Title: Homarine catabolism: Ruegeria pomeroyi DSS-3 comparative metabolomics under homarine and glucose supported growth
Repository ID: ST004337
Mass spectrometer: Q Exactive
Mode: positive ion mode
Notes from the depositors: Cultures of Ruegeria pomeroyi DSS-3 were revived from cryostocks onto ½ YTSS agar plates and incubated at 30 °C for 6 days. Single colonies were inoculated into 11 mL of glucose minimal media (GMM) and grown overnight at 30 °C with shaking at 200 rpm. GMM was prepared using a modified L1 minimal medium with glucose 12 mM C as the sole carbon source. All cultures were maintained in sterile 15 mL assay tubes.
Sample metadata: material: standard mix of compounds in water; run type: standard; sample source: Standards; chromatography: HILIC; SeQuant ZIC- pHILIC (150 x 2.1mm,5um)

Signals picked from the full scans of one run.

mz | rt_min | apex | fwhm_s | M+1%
309.041 | 0.17 | 1.7e4 | 25 | -
129.066 | 0.18 | 1.3e5 | 37 | -
131.118 | 0.18 | 2.7e4 | 25 | -
170.129 | 0.18 | 1.5e4 | 16 | -
296.045 | 0.21 | 5.6e4 | 30 | -
104.107 | 0.21 | 1.8e4 | 24 | -
91.051 | 0.22 | 1.4e5 | 10 | -
70.066 | 0.22 | 1.2e5 | 12 | -
436.342 | 0.22 | 2.5e4 | 50 | -
117.114 | 0.22 | 1.5e4 | 12 | -
428.276 | 0.24 | 4.0e4 | 26 | -
270.148 | 0.24 | 3.4e4 | 11 | -
273.254 | 0.24 | 3.0e4 | 46 | -
149.014 | 0.24 | 2.7e4 | 23 | -
106.066 | 0.24 | 1.7e4 | 29 | -
358.201 | 0.24 | 1.6e4 | 50 | -
136.076 | 0.25 | 4.0e4 | 85 | -
286.212 | 0.25 | 2.9e4 | 35 | -
94.066 | 0.27 | 1.5e5 | 34 | -
122.060 | 0.27 | 2.4e4 | 33 | -
202.964 | 0.29 | 1.5e4 | 34 | -
108.081 | 0.31 | 6.9e4 | 238 | -
60.058 | 0.36 | 6.1e4 | 117 | -
186.953 | 0.36 | 4.8e4 | 26 | -
133.063 | 0.36 | 1.6e4 | 19 | -
112.112 | 0.37 | 2.0e4 | 188 | -
208.934 | 0.37 | 2.0e4 | 45 | -
179.064 | 0.37 | 1.6e4 | 73 | -
367.094 | 0.39 | 1.6e4 | 36 | -
128.954 | 0.40 | 4.9e4 | 80 | -
176.139 | 0.40 | 2.1e4 | 28 | -
367.332 | 0.40 | 1.6e4 | 139 | -
214.984 | 0.42 | 3.4e4 | 37 | -
708.511 | 0.42 | 2.1e4 | 39 | 49
188.948 | 0.42 | 1.8e4 | 19 | -
127.074 | 0.44 | 5.5e4 | 5 | -
70.066 | 0.47 | 1.2e5 | 62 | -
130.065 | 0.49 | 1.6e4 | 73 | -
133.063 | 0.51 | 1.6e4 | 8 | -
62.982 | 0.54 | 2.8e4 | 84 | -
91.051 | 0.55 | 1.2e5 | 75 | -
78.956 | 0.59 | 1.6e4 | 80 | -
144.927 | 0.73 | 2.2e4 | 66 | -
186.185 | 0.77 | 1.6e4 | 42 | -
135.102 | 0.83 | 1.5e4 | 76 | -
89.108 | 0.87 | 2.0e4 | 70 | -
81.045 | 0.88 | 9.5e4 | 17 | -
93.041 | 0.90 | 5.7e4 | 157 | -
73.040 | 0.91 | 1.0e5 | 103 | -
240.170 | 0.91 | 1.5e4 | 20 | -
69.045 | 0.95 | 3.3e4 | 12 | -
133.063 | 0.95 | 1.9e4 | 13 | -
400.887 | 0.96 | 1.7e4 | 57 | -
275.117 | 0.99 | 1.6e4 | 19 | -
202.217 | 1.08 | 1.7e4 | 15 | -
186.222 | 1.14 | 1.5e4 | 51 | -
81.045 | 1.21 | 1.0e5 | 18 | -
776.231 | 1.22 | 1.5e4 | 4 | -
335.011 | 1.24 | 3.7e4 | 10 | -
554.176 | 1.24 | 2.8e4 | 10 | 46
480.157 | 1.24 | 2.2e4 | 9 | -
628.195 | 1.24 | 2.1e4 | 8 | 57
389.112 | 1.24 | 1.9e4 | 14 | -
702.213 | 1.24 | 1.7e4 | 9 | 71
297.082 | 1.24 | 1.5e4 | 10 | -
80.027 | 1.26 | 1.6e4 | 63 | -
223.064 | 1.28 | 1.6e4 | 18 | -
168.123 | 1.29 | 1.7e4 | 92 | -
460.269 | 1.31 | 1.6e4 | 15 | -
432.238 | 1.34 | 5.6e4 | 28 | -
415.211 | 1.34 | 3.3e4 | 19 | -
316.188 | 1.36 | 3.0e4 | 46 | -
663.453 | 1.36 | 1.5e4 | 7 | -
256.227 | 1.37 | 1.6e4 | 59 | -
438.379 | 1.40 | 1.7e4 | 91 | -
255.159 | 1.40 | 1.5e4 | 9 | -
261.121 | 1.42 | 8.0e4 | 49 | -
473.264 | 1.42 | 2.2e4 | 19 | -
405.210 | 1.42 | 1.7e4 | 20 | -
433.241 | 1.42 | 1.6e4 | 27 | -
387.180 | 1.44 | 4.3e4 | 21 | -
445.233 | 1.44 | 3.4e4 | 27 | -
235.080 | 1.44 | 2.1e4 | 56 | -
275.175 | 1.44 | 2.0e4 | 77 | -
193.095 | 1.44 | 2.0e4 | 49 | -
272.186 | 1.44 | 1.5e4 | 10 | -
174.112 | 1.45 | 1.5e4 | 85 | -
227.200 | 1.47 | 1.7e4 | 60 | -
89.060 | 1.47 | 1.5e4 | 70 | -
105.070 | 1.47 | 1.5e4 | 18 | -
250.051 | 1.48 | 5.5e4 | 62 | -
277.095 | 1.48 | 1.6e4 | 61 | -
152.071 | 1.48 | 1.5e4 | 34 | -
298.201 | 1.50 | 1.8e4 | 20 | -
218.139 | 1.56 | 3.6e4 | 17 | -
185.154 | 1.56 | 1.7e4 | 31 | -
139.075 | 1.56 | 1.7e4 | 26 | -
183.078 | 1.58 | 7.5e4 | 11 | -
229.199 | 1.58 | 3.0e4 | 32 | -
191.164 | 1.58 | 2.2e4 | 22 | -
239.128 | 1.58 | 2.2e4 | 31 | -
749.368 | 1.58 | 2.1e4 | 26 | -
105.070 | 1.58 | 1.6e4 | 9 | -
60.065 | 1.59 | 1.4e5 | 6 | -
91.051 | 1.59 | 9.4e4 | 28 | -
180.159 | 1.59 | 7.8e4 | 46 | -
404.207 | 1.59 | 7.2e4 | 21 | -
98.985 | 1.59 | 5.6e4 | 28 | -
226.123 | 1.59 | 5.2e4 | 17 | -
313.191 | 1.59 | 2.0e4 | 34 | -
207.159 | 1.59 | 1.6e4 | 6 | -
226.180 | 1.61 | 8.1e4 | 11 | 16
371.327 | 1.61 | 2.7e4 | 30 | -
200.128 | 1.61 | 2.1e4 | 17 | -
172.170 | 1.61 | 1.6e4 | 33 | -
117.091 | 1.61 | 1.5e4 | 11 | -
244.191 | 1.63 | 7.0e4 | 7 | 16
217.107 | 1.63 | 2.9e4 | 26 | -
140.011 | 1.63 | 2.8e4 | 24 | -
199.169 | 1.63 | 2.4e4 | 49 | -
280.165 | 1.63 | 2.4e4 | 15 | -
350.326 | 1.63 | 1.9e4 | 81 | -
355.368 | 1.63 | 1.8e4 | 100 | -
209.154 | 1.63 | 1.8e4 | 53 | -
275.117 | 1.63 | 1.7e4 | 9 | -
95.024 | 1.64 | 1.3e5 | 93 | -
158.154 | 1.64 | 7.1e4 | 16 | -
218.102 | 1.64 | 2.4e4 | 11 | -
193.159 | 1.64 | 2.2e4 | 37 | -
307.096 | 1.64 | 1.8e4 | 28 | -
289.248 | 1.64 | 1.8e4 | 7 | -
151.123 | 1.64 | 1.7e4 | 41 | -
233.190 | 1.64 | 1.7e4 | 12 | -
231.123 | 1.64 | 1.5e4 | 22 | -
141.091 | 1.64 | 1.5e4 | 44 | -
204.087 | 1.66 | 4.4e4 | 11 | -
163.075 | 1.66 | 3.7e4 | 76 | -
234.185 | 1.66 | 3.3e4 | 160 | -
147.080 | 1.66 | 2.6e4 | 45 | -
257.152 | 1.66 | 2.4e4 | 20 | -
556.311 | 1.66 | 1.8e4 | 13 | -
102.067 | 1.67 | 1.6e5 | 4 | -
151.097 | 1.67 | 1.5e5 | 4 | -
115.087 | 1.67 | 1.5e5 | 5 | -
145.097 | 1.67 | 1.5e5 | 4 | -
89.071 | 1.67 | 1.5e5 | 4 | -
154.097 | 1.67 | 1.4e5 | 4 | -
113.071 | 1.67 | 1.4e5 | 4 | -
136.087 | 1.67 | 1.4e5 | 5 | -
127.087 | 1.67 | 1.3e5 | 4 | -
81.045 | 1.67 | 1.3e5 | 39 | -
125.082 | 1.67 | 1.3e5 | 67 | -
84.056 | 1.67 | 1.2e5 | 4 | -
128.082 | 1.67 | 9.8e4 | 7 | -
156.077 | 1.67 | 9.2e4 | 9 | -
69.045 | 1.67 | 9.0e4 | 4 | -
152.082 | 1.67 | 8.0e4 | 6 | -
117.102 | 1.67 | 7.4e4 | 6 | -
99.092 | 1.67 | 7.0e4 | 5 | -
129.102 | 1.67 | 6.4e4 | 6 | -
167.093 | 1.67 | 6.3e4 | 6 | -
100.087 | 1.67 | 6.0e4 | 5 | -
143.081 | 1.67 | 5.3e4 | 5 | -
153.077 | 1.67 | 5.0e4 | 6 | -
144.077 | 1.67 | 4.7e4 | 6 | -
139.087 | 1.67 | 4.5e4 | 6 | -
176.093 | 1.67 | 3.3e4 | 7 | -
192.138 | 1.67 | 3.1e4 | 18 | -
531.310 | 1.67 | 2.9e4 | 19 | -
119.082 | 1.67 | 2.8e4 | 7 | -
157.097 | 1.67 | 2.8e4 | 6 | -
148.087 | 1.67 | 2.7e4 | 5 | -
168.069 | 1.67 | 2.7e4 | 18 | -
234.134 | 1.67 | 2.6e4 | 15 | -
216.123 | 1.67 | 2.5e4 | 9 | -
221.116 | 1.67 | 2.5e4 | 7 | -
191.128 | 1.67 | 2.5e4 | 20 | -
244.118 | 1.67 | 2.3e4 | 15 | -
107.086 | 1.67 | 2.2e4 | 47 | -
224.164 | 1.67 | 2.2e4 | 33 | -
155.082 | 1.67 | 1.7e4 | 9 | -
408.368 | 1.67 | 1.7e4 | 43 | -
632.404 | 1.67 | 1.6e4 | 9 | -
186.112 | 1.67 | 1.5e4 | 30 | -
134.071 | 1.67 | 1.5e4 | 8 | -
172.097 | 1.69 | 8.3e4 | 11 | -
193.134 | 1.69 | 3.3e4 | 46 | -
144.138 | 1.69 | 2.8e4 | 19 | -
302.196 | 1.69 | 2.6e4 | 9 | -
228.232 | 1.69 | 2.5e4 | 116 | -
258.279 | 1.69 | 2.2e4 | 10 | -
312.229 | 1.69 | 2.1e4 | 21 | -
105.070 | 1.69 | 1.9e4 | 6 | -
154.044 | 1.69 | 1.8e4 | 92 | -
142.117 | 1.69 | 1.7e4 | 32 | -
226.107 | 1.69 | 1.7e4 | 18 | -
576.237 | 1.69 | 1.7e4 | 23 | -
251.200 | 1.69 | 1.7e4 | 18 | -
344.299 | 1.69 | 1.6e4 | 33 | -
610.184 | 1.69 | 1.6e4 | 71 | -
